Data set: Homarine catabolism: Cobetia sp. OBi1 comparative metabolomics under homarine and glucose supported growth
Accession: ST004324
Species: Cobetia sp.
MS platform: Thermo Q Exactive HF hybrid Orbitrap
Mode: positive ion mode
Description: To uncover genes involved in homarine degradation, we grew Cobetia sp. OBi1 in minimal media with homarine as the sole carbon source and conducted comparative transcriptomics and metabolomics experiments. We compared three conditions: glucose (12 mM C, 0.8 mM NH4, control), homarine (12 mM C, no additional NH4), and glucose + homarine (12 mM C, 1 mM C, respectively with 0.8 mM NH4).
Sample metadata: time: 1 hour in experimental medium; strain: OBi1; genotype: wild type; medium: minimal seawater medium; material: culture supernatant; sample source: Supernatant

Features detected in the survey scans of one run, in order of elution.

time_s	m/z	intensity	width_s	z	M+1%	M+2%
1166	256.264	2.1e4	69	-	-	-
1166	230.065	1.7e4	35	-	-	-
1166	102.014	1.7e4	47	-	-	-
1167	100.113	1.1e5	91	-	-	-
1168	140.071	2.0e4	131	-	-	-
1168	128.071	1.7e4	44	-	-	-
1170	124.087	1.6e5	138	1	10	-
1170	91.042	2.8e4	21	-	-	-
1170	149.060	1.7e4	10	-	-	-
1171	216.095	3.5e4	60	-	-	-
1171	339.265	3.0e4	55	-	-	-
1171	159.031	2.2e4	204	-	-	-
1171	108.081	2.1e4	79	-	-	-
1171	260.151	1.7e4	22	-	-	-
1172	227.212	1.8e4	19	-	-	-
1173	95.050	1.4e5	30	-	-	-
1173	84.082	2.3e4	40	-	-	-
1173	70.041	2.2e4	25	-	-	-
1174	317.046	3.8e4	166	-	-	-
1174	252.046	1.9e4	23	-	-	-
1174	75.056	1.1e5	58	-	-	-
1175	140.144	1.8e4	72	-	-	-
1177	247.984	1.8e4	24	-	-	-
1177	97.052	1.8e4	15	-	-	-
1180	115.095	2.3e4	96	-	-	-
1180	128.107	2.1e4	189	-	-	-
1180	195.123	1.8e4	26	-	-	-
1181	323.063	2.1e4	29	-	-	-
1182	100.088	1.5e5	118	-	-	-
1182	127.051	1.8e4	65	-	-	-
1182	415.212	1.8e4	85	-	-	-
1184	60.067	4.4e4	63	-	-	-
1185	374.904	5.2e4	188	-	-	-
1187	175.119	2.9e4	48	-	-	-
1188	101.985	2.2e4	79	-	-	-
1191	131.082	1.9e4	95	-	-	-
1191	130.098	1.8e4	40	-	-	-
1192	95.050	1.2e5	22	-	-	-
1192	75.101	1.1e5	16	-	-	-
1197	145.097	1.9e4	13	-	-	-
